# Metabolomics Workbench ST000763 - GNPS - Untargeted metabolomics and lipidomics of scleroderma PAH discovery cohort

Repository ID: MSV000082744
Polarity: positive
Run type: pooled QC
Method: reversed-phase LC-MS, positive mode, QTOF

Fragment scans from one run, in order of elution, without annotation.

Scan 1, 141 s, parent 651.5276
59.0630 Th, 11 | 184.0733 Th, 93 | 185.0762 Th, 20 | 634.3950 Th, 5 | 651.5312 Th, 100

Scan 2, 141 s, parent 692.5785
83.0883 Th, 1 | 100.1129 Th, 12 | 184.0738 Th, 4 | 219.1773 Th, 1 | 279.2337 Th, 2 | 295.1164 Th, 4 | 331.1418 Th, 1 | 407.2372 Th, 2 |
523.2882 Th, 2 | 524.3749 Th, 1 | 541.3219 Th, 5 | 545.2507 Th, 1 | 546.3527 Th, 1 | 575.4562 Th, 1 | 593.4760 Th, 4 | 632.4058 Th, 2 |
632.4294 Th, 5 | 633.4383 Th, 2 | 634.4176 Th, 1 | 634.4492 Th, 1 | 675.3868 Th, 10 | 692.5812 Th, 100

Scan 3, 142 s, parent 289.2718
59.0629 Th, 10 | 88.0803 Th, 2 | 89.0566 Th, 2 | 115.0581 Th, 7 | 149.0923 Th, 25 | 161.0969 Th, 3 | 161.1301 Th, 11 | 189.1255 Th, 100 |
190.0049 Th, 12 | 203.1387 Th, 13 | 206.1603 Th, 10 | 219.1669 Th, 10 | 247.2108 Th, 14 | 254.2190 Th, 7 | 272.1286 Th, 7

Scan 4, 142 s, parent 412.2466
55.0604 Th, 2 | 83.0891 Th, 9 | 88.1124 Th, 1 | 100.1133 Th, 100 | 133.0677 Th, 4 | 243.1004 Th, 2 | 244.1087 Th, 5 | 311.1790 Th, 3 |
329.1701 Th, 4 | 376.3208 Th, 20 | 376.3377 Th, 3 | 377.3386 Th, 8 | 395.3392 Th, 6 | 412.2498 Th, 98

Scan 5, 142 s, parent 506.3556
86.0997 Th, 1 | 100.1107 Th, 1 | 104.1069 Th, 1 | 125.0027 Th, 1 | 147.0233 Th, 1 | 163.0193 Th, 2 | 165.0349 Th, 1 | 279.1100 Th, 1 |
321.0333 Th, 4 | 377.0921 Th, 14 | 433.1535 Th, 12 | 447.2886 Th, 6 | 470.4051 Th, 1 | 488.3072 Th, 1 | 489.2160 Th, 15 | 489.4079 Th, 2 |
506.3612 Th, 100

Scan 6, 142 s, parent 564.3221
100.1115 Th, 3 | 216.1736 Th, 1 | 219.1687 Th, 1 | 220.1251 Th, 3 | 223.1478 Th, 3 | 225.0691 Th, 1 | 235.1490 Th, 19 | 237.1660 Th, 5 |
282.1649 Th, 1 | 313.1363 Th, 1 | 331.1466 Th, 22 | 422.7967 Th, 2 | 423.2937 Th, 2 | 465.2144 Th, 5 | 493.4042 Th, 3 | 504.2900 Th, 2 |
505.2549 Th, 7 | 529.4218 Th, 3 | 529.4426 Th, 2 | 547.3319 Th, 2 | 547.4356 Th, 6 | 564.3262 Th, 100

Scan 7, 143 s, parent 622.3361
100.1134 Th, 1 | 104.1079 Th, 4 | 162.9474 Th, 2 | 184.0722 Th, 6 | 236.9839 Th, 1 | 282.0380 Th, 1 | 327.2077 Th, 1 | 447.2145 Th, 3 |
459.2221 Th, 3 | 503.2410 Th, 3 | 506.2923 Th, 5 | 524.3715 Th, 2 | 559.4650 Th, 1 | 562.2314 Th, 1 | 562.3243 Th, 7 | 563.3174 Th, 1 |
605.4695 Th, 1 | 620.3787 Th, 1 | 622.3381 Th, 100

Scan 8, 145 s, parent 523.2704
59.0626 Th, 12 | 104.1039 Th, 1 | 143.0854 Th, 1 | 184.0751 Th, 4 | 235.1411 Th, 1 | 235.1503 Th, 3 | 331.1545 Th, 2 | 363.2992 Th, 3 |
389.3311 Th, 6 | 403.2129 Th, 55 | 403.3642 Th, 2 | 436.1703 Th, 2 | 463.2168 Th, 9 | 463.3140 Th, 3 | 469.3921 Th, 3 | 469.4140 Th, 3 |
487.4039 Th, 2 | 487.4351 Th, 3 | 501.8034 Th, 4 | 505.4192 Th, 21 | 506.3586 Th, 6 | 523.2740 Th, 100

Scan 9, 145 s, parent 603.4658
321.2107 Th, 100 | 339.2191 Th, 1 | 603.4651 Th, 82

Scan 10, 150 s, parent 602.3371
83.0902 Th, 1 | 100.1136 Th, 10 | 322.2665 Th, 5 | 323.2693 Th, 3 | 377.0952 Th, 2 | 377.1027 Th, 3 | 433.1543 Th, 27 | 482.1549 Th, 1 |
482.1754 Th, 2 | 541.2122 Th, 2 | 541.2327 Th, 10 | 542.3603 Th, 1 | 553.4142 Th, 2 | 584.5105 Th, 1 | 602.3349 Th, 100

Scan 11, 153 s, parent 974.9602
581.2419 Th, 11 | 637.3055 Th, 100 | 638.3071 Th, 11 | 639.3103 Th, 7 | 640.3165 Th, 2 | 641.3255 Th, 1 | 654.3321 Th, 19 | 655.3270 Th, 2 |
656.3286 Th, 1 | 656.3468 Th, 1 | 657.3428 Th, 2 | 659.2871 Th, 72 | 660.2873 Th, 2 | 966.4453 Th, 4 | 974.9586 Th, 77

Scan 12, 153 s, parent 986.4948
337.0287 Th, 2 | 393.0893 Th, 1 | 525.1794 Th, 2 | 581.2445 Th, 17 | 616.1689 Th, 2 | 637.3064 Th, 95 | 654.3358 Th, 25 | 659.2898 Th, 4 |
660.2844 Th, 3 | 675.2582 Th, 4 | 676.2567 Th, 3 | 682.3632 Th, 100 | 986.4982 Th, 46

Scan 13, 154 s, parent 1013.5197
100.1126 Th, 3 | 376.3193 Th, 1 | 525.1778 Th, 1 | 581.2400 Th, 10 | 637.3038 Th, 100 | 638.3058 Th, 2 | 654.3299 Th, 24 | 736.4097 Th, 100 |
974.9243 Th, 7 | 1013.5181 Th, 42

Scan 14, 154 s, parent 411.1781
133.0641 Th, 100 | 133.0950 Th, 4 | 197.1287 Th, 8 | 198.1322 Th, 5 | 243.0894 Th, 4 | 277.1067 Th, 5 | 310.1931 Th, 17 | 310.2220 Th, 58 |
394.3538 Th, 19 | 411.1784 Th, 98

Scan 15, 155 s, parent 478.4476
88.0754 Th, 11 | 88.1134 Th, 63 | 100.1188 Th, 1 | 281.0544 Th, 2 | 336.1713 Th, 1 | 418.1892 Th, 10 | 436.2865 Th, 4 | 442.3800 Th, 3 |
443.3371 Th, 7 | 443.3571 Th, 2 | 460.1752 Th, 3 | 460.3034 Th, 3 | 460.3806 Th, 2 | 461.3546 Th, 5 | 478.4434 Th, 100

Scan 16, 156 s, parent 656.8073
337.0232 Th, 3 | 338.0296 Th, 1 | 339.0294 Th, 1 | 393.0870 Th, 3 | 394.0907 Th, 2 | 395.0959 Th, 1 | 469.1174 Th, 1 | 471.1242 Th, 2 |
525.1813 Th, 7 | 526.1817 Th, 4 | 527.1843 Th, 8 | 581.2405 Th, 33 | 582.2482 Th, 10 | 583.2491 Th, 40 | 584.2467 Th, 1 | 637.3055 Th, 98 |
638.3143 Th, 4 | 639.3124 Th, 100 | 640.3145 Th, 8 | 648.2960 Th, 4 | 654.3297 Th, 13 | 656.8091 Th, 34

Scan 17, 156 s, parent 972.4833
525.1803 Th, 3 | 581.2414 Th, 17 | 637.3041 Th, 100 | 638.3075 Th, 3 | 654.3320 Th, 37 | 972.4810 Th, 27

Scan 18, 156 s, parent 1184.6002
119.0850 Th, 3 | 263.1288 Th, 1 | 307.1179 Th, 2 | 397.2022 Th, 6 | 411.1787 Th, 3 | 531.2744 Th, 100 | 548.3012 Th, 11 | 637.3082 Th, 9 |
654.3322 Th, 3 | 1184.6011 Th, 45

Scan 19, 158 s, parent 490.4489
55.0585 Th, 1 | 83.0843 Th, 1 | 83.0899 Th, 1 | 100.1127 Th, 23 | 195.1236 Th, 1 | 309.2090 Th, 7 | 310.2144 Th, 11 | 328.2414 Th, 1 |
369.2351 Th, 1 | 370.2324 Th, 5 | 370.2701 Th, 1 | 391.3380 Th, 2 | 430.2282 Th, 1 | 430.3062 Th, 1 | 430.3351 Th, 1 | 473.1901 Th, 1 |
473.3037 Th, 1 | 490.4462 Th, 100

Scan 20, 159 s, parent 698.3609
525.1837 Th, 2 | 526.1846 Th, 5 | 581.2431 Th, 7 | 582.2452 Th, 26 | 637.3044 Th, 11 | 638.1541 Th, 1 | 638.3084 Th, 100 | 659.2847 Th, 4 |
660.2919 Th, 3 | 698.3649 Th, 14

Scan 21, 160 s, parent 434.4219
84.0786 Th, 2 | 88.0764 Th, 18 | 88.0853 Th, 5 | 88.1134 Th, 100 | 100.1139 Th, 13 | 119.0809 Th, 1 | 135.0808 Th, 1 | 143.0864 Th, 2 |
163.0740 Th, 3 | 181.0769 Th, 4 | 222.1362 Th, 2 | 351.1684 Th, 1 | 351.2081 Th, 1 | 399.3186 Th, 10 | 416.3721 Th, 3 | 417.1572 Th, 1 |
417.2552 Th, 4 | 417.3028 Th, 3 | 434.4200 Th, 85

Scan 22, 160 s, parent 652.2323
184.0724 Th, 4 | 525.1699 Th, 1 | 579.2367 Th, 7 | 592.4764 Th, 3 | 635.2933 Th, 100

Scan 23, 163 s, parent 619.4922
88.0771 Th, 4 | 88.1135 Th, 18 | 89.0801 Th, 1 | 89.1160 Th, 4 | 119.0855 Th, 5 | 120.0888 Th, 1 | 133.0649 Th, 1 | 263.1282 Th, 1 |
264.1329 Th, 1 | 307.1198 Th, 1 | 308.1202 Th, 1 | 339.2510 Th, 10 | 397.2004 Th, 1 | 398.2039 Th, 3 | 411.1817 Th, 1 | 412.1799 Th, 1 |
531.2726 Th, 4 | 532.2766 Th, 28 | 617.3937 Th, 1 | 619.4910 Th, 100

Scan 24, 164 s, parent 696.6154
59.0634 Th, 1 | 83.0868 Th, 1 | 100.1127 Th, 14 | 263.2373 Th, 1 | 281.2479 Th, 2 | 299.2602 Th, 1 | 309.2774 Th, 1 | 317.2690 Th, 2 |
581.5426 Th, 3 | 636.3152 Th, 1 | 636.4037 Th, 1 | 636.4583 Th, 5 | 637.2995 Th, 1 | 679.4900 Th, 1 | 679.5051 Th, 1 | 696.6120 Th, 100

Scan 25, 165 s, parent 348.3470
83.0858 Th, 2 | 98.9861 Th, 8 | 100.1139 Th, 5 | 113.0613 Th, 7 | 133.0668 Th, 2 | 174.9959 Th, 4 | 176.9899 Th, 5 | 183.9905 Th, 2 |
239.2369 Th, 9 | 247.1003 Th, 2 | 252.9993 Th, 7 | 265.1171 Th, 2 | 303.2909 Th, 3 | 306.1573 Th, 2 | 306.2113 Th, 3 | 307.2693 Th, 2 |
313.1808 Th, 2 | 313.2716 Th, 22 | 331.0027 Th, 16 | 331.1711 Th, 4 | 331.2863 Th, 15 | 348.3486 Th, 100

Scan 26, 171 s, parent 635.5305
59.0628 Th, 12 | 97.0764 Th, 2 | 337.2073 Th, 5 | 353.1874 Th, 2 | 355.2148 Th, 46 | 515.2961 Th, 2 | 532.2766 Th, 3 | 553.2562 Th, 8 |
579.2416 Th, 2 | 617.4218 Th, 2 | 635.5325 Th, 100

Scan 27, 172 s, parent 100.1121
53.0424 Th, 5 | 55.0580 Th, 100 | 83.0879 Th, 77 | 100.1141 Th, 71

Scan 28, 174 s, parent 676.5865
83.0871 Th, 1 | 100.1131 Th, 15 | 101.1147 Th, 1 | 102.1290 Th, 1 | 132.1399 Th, 1 | 184.0734 Th, 5 | 279.2274 Th, 1 | 405.3675 Th, 1 |
434.1542 Th, 1 | 557.1597 Th, 1 | 557.1818 Th, 1 | 559.4612 Th, 3 | 577.2845 Th, 1 | 577.5006 Th, 1 | 615.4358 Th, 1 | 616.1764 Th, 36 |
616.4109 Th, 1 | 616.4322 Th, 1 | 640.4170 Th, 1 | 676.5860 Th, 100

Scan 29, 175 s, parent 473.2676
59.0643 Th, 22 | 70.0681 Th, 1 | 88.0767 Th, 13 | 88.1134 Th, 24 | 100.1146 Th, 2 | 290.8643 Th, 2 | 293.2390 Th, 1 | 307.1785 Th, 1 |
352.9766 Th, 2 | 420.3958 Th, 2 | 420.4088 Th, 2 | 438.3786 Th, 1 | 438.4037 Th, 1 | 473.2637 Th, 100

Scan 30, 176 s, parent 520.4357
100.1110 Th, 10 | 124.9995 Th, 4 | 163.0159 Th, 3 | 163.1412 Th, 3 | 184.0720 Th, 15 | 223.1711 Th, 8 | 237.1908 Th, 3 | 259.1906 Th, 3 |
277.2186 Th, 4 | 279.2347 Th, 7 | 309.2870 Th, 5 | 405.2883 Th, 3 | 419.3214 Th, 4 | 421.2210 Th, 6 | 443.3914 Th, 5 | 467.3877 Th, 26 |
485.3956 Th, 23 | 503.2495 Th, 5 | 503.2818 Th, 4 | 503.3221 Th, 11 | 503.4053 Th, 100 | 520.4341 Th, 74

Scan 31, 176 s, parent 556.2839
159.0805 Th, 12 | 209.0303 Th, 6 | 223.0624 Th, 17 | 224.0644 Th, 8 | 225.0631 Th, 11 | 266.9995 Th, 12 | 267.9966 Th, 6 | 268.9983 Th, 14 |
281.0474 Th, 11 | 283.0504 Th, 14 | 355.0714 Th, 22 | 356.0726 Th, 15 | 357.0683 Th, 66 | 371.1012 Th, 46 | 371.2261 Th, 11 | 372.0990 Th, 23 |
373.1009 Th, 100 | 431.0876 Th, 6 | 483.1938 Th, 7 | 521.1321 Th, 11 | 539.1447 Th, 15 | 539.2545 Th, 71

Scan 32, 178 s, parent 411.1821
88.1105 Th, 6 | 133.0627 Th, 84 | 135.0816 Th, 8 | 243.0964 Th, 10 | 268.1483 Th, 4 | 310.1284 Th, 15 | 328.1355 Th, 4 | 352.2031 Th, 4 |
411.1838 Th, 100

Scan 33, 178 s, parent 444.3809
59.0638 Th, 43 | 88.1135 Th, 1 | 95.0862 Th, 1 | 100.1145 Th, 6 | 109.1045 Th, 2 | 123.0775 Th, 1 | 133.0800 Th, 1 | 185.1103 Th, 1 |
299.1625 Th, 2 | 323.2209 Th, 3 | 324.2240 Th, 3 | 324.2494 Th, 3 | 345.1807 Th, 1 | 363.3597 Th, 3 | 371.1790 Th, 4 | 381.3667 Th, 6 |
399.2499 Th, 15 | 408.3897 Th, 4 | 409.3602 Th, 5 | 409.3742 Th, 3 | 427.3027 Th, 10 | 444.3779 Th, 100

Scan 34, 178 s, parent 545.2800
144.9438 Th, 2 | 165.0293 Th, 2 | 183.0424 Th, 13 | 229.0022 Th, 28 | 361.0931 Th, 2 | 379.1058 Th, 10 | 435.1695 Th, 100 | 545.2785 Th, 43

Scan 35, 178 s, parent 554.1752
73.0480 Th, 2 | 207.0341 Th, 10 | 223.0626 Th, 24 | 265.0195 Th, 2 | 266.9981 Th, 19 | 281.0504 Th, 20 | 297.0810 Th, 6 | 341.0128 Th, 3 |
355.0692 Th, 60 | 371.1014 Th, 100 | 371.1505 Th, 2 | 419.1781 Th, 2 | 420.1877 Th, 8 | 445.1161 Th, 6 | 519.1313 Th, 6 | 537.1503 Th, 11 |
552.4900 Th, 4 | 554.1779 Th, 27

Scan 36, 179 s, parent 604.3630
59.0602 Th, 1 | 74.0984 Th, 22 | 88.1150 Th, 1 | 100.1134 Th, 1 | 119.0853 Th, 2 | 184.0742 Th, 1 | 229.0058 Th, 2 | 397.2036 Th, 2 |
435.1686 Th, 3 | 440.2101 Th, 1 | 531.2750 Th, 12 | 544.2303 Th, 1 | 544.3439 Th, 1 | 544.3757 Th, 4 | 546.2621 Th, 1 | 587.3233 Th, 12 |
587.3455 Th, 4 | 602.4183 Th, 1 | 604.3625 Th, 100

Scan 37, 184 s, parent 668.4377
100.1124 Th, 7 | 119.0846 Th, 3 | 309.2090 Th, 37 | 310.2127 Th, 29 | 323.2240 Th, 59 | 324.2296 Th, 48 | 383.2455 Th, 6 | 384.2473 Th, 11 |
569.3800 Th, 13 | 607.4960 Th, 10 | 608.4995 Th, 100 | 651.3201 Th, 5

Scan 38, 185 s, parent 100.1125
53.0415 Th, 4 | 55.0575 Th, 100 | 83.0875 Th, 76 | 100.1141 Th, 63

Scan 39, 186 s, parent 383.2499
323.2257 Th, 100 | 341.2362 Th, 1 | 383.2536 Th, 42

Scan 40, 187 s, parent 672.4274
133.1046 Th, 2 | 161.1332 Th, 3 | 313.2052 Th, 4 | 314.2098 Th, 2 | 327.2176 Th, 4 | 397.2003 Th, 2 | 439.2569 Th, 2 | 489.3651 Th, 4 |
547.0271 Th, 8 | 552.2756 Th, 4 | 559.0568 Th, 5 | 559.1052 Th, 2 | 573.3155 Th, 11 | 589.1104 Th, 6 | 612.2443 Th, 2 | 612.3735 Th, 2 |
612.4952 Th, 5 | 613.3445 Th, 3 | 637.1793 Th, 8 | 652.5155 Th, 2 | 654.4053 Th, 3 | 672.4252 Th, 100

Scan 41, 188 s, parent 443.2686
309.2088 Th, 34 | 323.2262 Th, 100 | 324.2313 Th, 1 | 341.2422 Th, 1 | 383.2462 Th, 21 | 383.2849 Th, 3

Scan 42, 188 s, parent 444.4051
59.0623 Th, 2 | 83.0850 Th, 2 | 100.1127 Th, 37 | 309.2097 Th, 8 | 310.2143 Th, 28 | 323.2268 Th, 33 | 324.2291 Th, 100 | 341.2327 Th, 1 |
342.2420 Th, 4 | 366.2400 Th, 2 | 381.3788 Th, 1 | 383.2459 Th, 3 | 383.2729 Th, 1 | 384.2537 Th, 21 | 384.2872 Th, 7 | 399.2426 Th, 2 |
399.2646 Th, 1 | 402.2890 Th, 1 | 427.3558 Th, 2 | 444.4062 Th, 23

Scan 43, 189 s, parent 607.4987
165.0932 Th, 5 | 263.1108 Th, 2 | 323.2262 Th, 91 | 341.2378 Th, 2 | 431.3854 Th, 7 | 431.4061 Th, 2 | 487.2977 Th, 1 | 571.3845 Th, 3 |
572.4739 Th, 2 | 590.4835 Th, 3 | 607.4957 Th, 100

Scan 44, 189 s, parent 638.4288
59.0635 Th, 14 | 184.0766 Th, 1 | 363.1744 Th, 1 | 419.2454 Th, 1 | 475.2953 Th, 1 | 509.1894 Th, 1 | 526.1979 Th, 1 | 553.2571 Th, 1 |
582.2436 Th, 2 | 593.3647 Th, 6 | 621.3120 Th, 5 | 621.3519 Th, 1 | 636.3798 Th, 1 | 638.4250 Th, 100

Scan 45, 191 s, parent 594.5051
265.2161 Th, 4 | 277.2127 Th, 2 | 279.2301 Th, 7 | 293.2486 Th, 2 | 313.2493 Th, 2 | 363.1718 Th, 3 | 364.1758 Th, 2 | 389.3466 Th, 3 |
399.3322 Th, 2 | 401.3437 Th, 3 | 405.3741 Th, 15 | 419.3892 Th, 7 | 449.3585 Th, 4 | 459.3872 Th, 3 | 476.3052 Th, 2 | 477.3896 Th, 7 |
513.4630 Th, 3 | 523.4467 Th, 7 | 541.4623 Th, 13 | 559.4717 Th, 100 | 576.4677 Th, 4 | 577.4786 Th, 68

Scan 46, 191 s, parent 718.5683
184.0725 Th, 32 | 658.3884 Th, 7 | 658.4318 Th, 7 | 658.4572 Th, 15 | 718.5774 Th, 100

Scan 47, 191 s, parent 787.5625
184.0732 Th, 4 | 185.0815 Th, 1 | 309.2113 Th, 10 | 367.2823 Th, 2 | 383.2478 Th, 8 | 401.2564 Th, 2 | 443.2203 Th, 3 | 443.2589 Th, 100 |
443.3456 Th, 5 | 475.2935 Th, 2 | 503.1954 Th, 1 | 503.2154 Th, 1 | 635.4781 Th, 3 | 635.5029 Th, 1 | 653.4795 Th, 2 | 653.5048 Th, 1 |
653.5168 Th, 2 | 667.5148 Th, 4 | 727.4207 Th, 2 | 727.4458 Th, 3 | 727.5359 Th, 24 | 787.5605 Th, 93

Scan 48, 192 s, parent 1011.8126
309.2067 Th, 3 | 383.2445 Th, 1 | 635.4720 Th, 1 | 653.5135 Th, 3 | 667.5181 Th, 78 | 727.5386 Th, 9 | 951.6227 Th, 3 | 951.7014 Th, 4 |
951.7593 Th, 2 | 951.8112 Th, 1 | 1011.8081 Th, 100

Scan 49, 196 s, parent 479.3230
59.0633 Th, 23 | 88.0761 Th, 8 | 88.1135 Th, 31 | 89.0782 Th, 4 | 89.1146 Th, 6 | 101.1161 Th, 1 | 224.1431 Th, 1 | 358.9604 Th, 2 |
375.2102 Th, 1 | 392.2777 Th, 3 | 461.3924 Th, 1 | 479.3249 Th, 100

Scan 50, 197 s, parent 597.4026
203.1422 Th, 1 | 219.1749 Th, 100 | 279.2337 Th, 1 | 281.2466 Th, 2 | 317.2736 Th, 1 | 319.2201 Th, 3 | 471.2551 Th, 1 | 524.2953 Th, 1 |
524.3284 Th, 2 | 537.3279 Th, 1 | 544.4815 Th, 3 | 553.2511 Th, 2 | 561.4847 Th, 3 | 562.4899 Th, 12 | 580.3725 Th, 8 | 580.5070 Th, 7 |
597.4033 Th, 64

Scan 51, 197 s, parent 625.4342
100.1125 Th, 2 | 165.0914 Th, 3 | 166.0942 Th, 4 | 219.1756 Th, 2 | 223.0461 Th, 4 | 432.3916 Th, 6 | 432.4081 Th, 1 | 505.1915 Th, 1 |
509.1844 Th, 3 | 521.2044 Th, 7 | 562.5189 Th, 2 | 565.1971 Th, 6 | 565.2477 Th, 19 | 565.3389 Th, 4 | 565.3585 Th, 10 | 580.4871 Th, 2 |
584.3516 Th, 2 | 590.5142 Th, 1 | 607.4623 Th, 3 | 607.5215 Th, 3 | 608.4097 Th, 1 | 625.4338 Th, 100

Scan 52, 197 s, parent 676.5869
55.0573 Th, 1 | 59.0669 Th, 1 | 83.0866 Th, 1 | 100.1130 Th, 18 | 184.0765 Th, 1 | 279.2282 Th, 1 | 281.2341 Th, 1 | 477.3844 Th, 1 |
498.1459 Th, 1 | 557.1757 Th, 1 | 559.4667 Th, 1 | 559.4907 Th, 1 | 577.4838 Th, 5 | 591.3428 Th, 1 | 616.1733 Th, 36 | 616.4379 Th, 8 |
617.1821 Th, 1 | 617.4345 Th, 1 | 676.5873 Th, 100

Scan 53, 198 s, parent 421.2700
59.0642 Th, 3 | 88.1125 Th, 3 | 100.1110 Th, 3 | 113.0001 Th, 23 | 143.1533 Th, 2 | 169.0253 Th, 93 | 209.0895 Th, 3 | 256.9736 Th, 4 |
256.9991 Th, 15 | 280.1598 Th, 3 | 300.9867 Th, 9 | 314.0085 Th, 2 | 326.0298 Th, 4 | 338.1748 Th, 4 | 338.2104 Th, 3 | 338.9684 Th, 5 |
339.2050 Th, 4 | 344.0601 Th, 4 | 386.3333 Th, 47 | 403.3488 Th, 3 | 404.3517 Th, 22 | 421.2724 Th, 100

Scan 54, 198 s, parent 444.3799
59.0631 Th, 37 | 83.0891 Th, 2 | 88.1147 Th, 2 | 100.1118 Th, 7 | 185.1166 Th, 3 | 277.2111 Th, 2 | 299.1618 Th, 4 | 309.2123 Th, 2 |
310.2150 Th, 3 | 315.1813 Th, 2 | 323.2197 Th, 2 | 323.2409 Th, 2 | 324.2294 Th, 23 | 363.3666 Th, 2 | 381.3728 Th, 5 | 399.2514 Th, 18 |
409.3733 Th, 13 | 427.2293 Th, 2 | 427.3062 Th, 11 | 427.3293 Th, 4 | 427.3854 Th, 6 | 444.3814 Th, 100

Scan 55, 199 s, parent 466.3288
74.0982 Th, 4 | 88.1153 Th, 2 | 100.1135 Th, 7 | 169.0274 Th, 11 | 223.0666 Th, 5 | 279.2286 Th, 2 | 324.2321 Th, 2 | 365.2201 Th, 4 |
379.2308 Th, 4 | 406.2253 Th, 2 | 406.2437 Th, 5 | 421.2791 Th, 6 | 431.0861 Th, 16 | 431.3463 Th, 5 | 431.3908 Th, 6 | 448.3727 Th, 2 |
449.0915 Th, 4 | 449.1235 Th, 10 | 449.1418 Th, 7 | 449.1754 Th, 3 | 449.3430 Th, 5 | 466.3287 Th, 100

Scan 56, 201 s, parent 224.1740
73.0719 Th, 1 | 77.0400 Th, 5 | 84.0836 Th, 5 | 93.0733 Th, 4 | 95.0272 Th, 2 | 98.0688 Th, 3 | 122.0316 Th, 3 | 122.0726 Th, 5 |
123.0550 Th, 10 | 124.0936 Th, 2 | 140.0773 Th, 8 | 141.1013 Th, 7 | 149.0316 Th, 1 | 164.1155 Th, 19 | 178.0558 Th, 1 | 182.0975 Th, 3 |
182.1302 Th, 26 | 182.1670 Th, 5 | 224.1756 Th, 100

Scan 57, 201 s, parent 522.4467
83.0864 Th, 2 | 88.1140 Th, 4 | 89.0625 Th, 2 | 100.1108 Th, 6 | 101.1195 Th, 3 | 102.1290 Th, 7 | 132.1372 Th, 12 | 133.0849 Th, 4 |
135.1164 Th, 5 | 184.0732 Th, 10 | 205.1693 Th, 2 | 329.2928 Th, 2 | 333.2823 Th, 2 | 357.2838 Th, 2 | 421.3265 Th, 3 | 469.3871 Th, 2 |
469.4042 Th, 14 | 487.4054 Th, 4 | 487.4231 Th, 17 | 505.3496 Th, 4 | 505.4223 Th, 58 | 522.4409 Th, 100

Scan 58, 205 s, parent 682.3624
119.0838 Th, 5 | 133.0677 Th, 3 | 235.1477 Th, 1 | 237.1657 Th, 3 | 307.1182 Th, 8 | 411.1711 Th, 1 | 429.2018 Th, 1 | 531.2675 Th, 1 |
531.2903 Th, 6 | 581.2310 Th, 7 | 581.2956 Th, 3 | 583.4022 Th, 9 | 608.2614 Th, 4 | 608.2850 Th, 3 | 622.2650 Th, 4 | 622.2755 Th, 2 |
622.4463 Th, 1 | 637.2962 Th, 8 | 637.3426 Th, 18 | 665.3263 Th, 6 | 665.3566 Th, 20 | 682.3679 Th, 100

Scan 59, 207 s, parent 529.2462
113.0973 Th, 18 | 139.1221 Th, 1 | 256.2634 Th, 32 | 335.1743 Th, 18 | 418.0394 Th, 6 | 511.3309 Th, 9 | 529.2443 Th, 100

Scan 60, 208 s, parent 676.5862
83.0848 Th, 1 | 100.1130 Th, 17 | 184.0737 Th, 1 | 279.2337 Th, 4 | 332.2852 Th, 1 | 378.3333 Th, 1 | 498.1462 Th, 1 | 507.1903 Th, 1 |
547.3312 Th, 1 | 557.1669 Th, 4 | 559.4686 Th, 2 | 577.4569 Th, 1 | 577.4844 Th, 3 | 598.4305 Th, 2 | 616.1747 Th, 34 | 616.3195 Th, 1 |
616.4287 Th, 6 | 641.3627 Th, 1 | 676.5865 Th, 100

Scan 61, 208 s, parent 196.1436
54.9437 Th, 1 | 69.9600 Th, 11 | 69.9802 Th, 2 | 71.9426 Th, 9 | 73.0282 Th, 2 | 84.0810 Th, 2 | 112.0505 Th, 18 | 113.9505 Th, 100 |
113.9838 Th, 3 | 131.9556 Th, 3 | 137.0652 Th, 4 | 141.9556 Th, 4 | 151.0966 Th, 2 | 154.0507 Th, 3 | 154.0950 Th, 10 | 154.1048 Th, 2 |
154.9778 Th, 90 | 161.0928 Th, 1 | 179.0956 Th, 8 | 179.1095 Th, 5 | 196.1447 Th, 47

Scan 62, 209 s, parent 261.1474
57.0779 Th, 5 | 98.9763 Th, 100 | 99.9809 Th, 24 | 101.9517 Th, 9 | 140.0016 Th, 48 | 140.9602 Th, 5 | 141.0063 Th, 60 | 158.9993 Th, 19 |
159.0108 Th, 8 | 159.0325 Th, 22 | 159.1176 Th, 8 | 159.1283 Th, 8 | 159.9975 Th, 6 | 160.0376 Th, 13 | 160.0427 Th, 14 | 180.9742 Th, 12 |
200.0161 Th, 6 | 200.0607 Th, 14 | 200.9714 Th, 12 | 201.0294 Th, 31 | 201.0530 Th, 9 | 219.0922 Th, 13

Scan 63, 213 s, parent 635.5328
59.0631 Th, 16 | 100.1140 Th, 2 | 101.1077 Th, 1 | 184.0731 Th, 1 | 185.1009 Th, 2 | 219.1769 Th, 4 | 250.1663 Th, 1 | 337.2052 Th, 1 |
355.2095 Th, 3 | 523.1876 Th, 3 | 562.3913 Th, 1 | 573.4285 Th, 3 | 575.3928 Th, 7 | 575.4028 Th, 2 | 575.4667 Th, 2 | 579.2554 Th, 1 |
579.2782 Th, 7 | 617.3343 Th, 6 | 617.4448 Th, 1 | 617.4711 Th, 1 | 635.5328 Th, 100
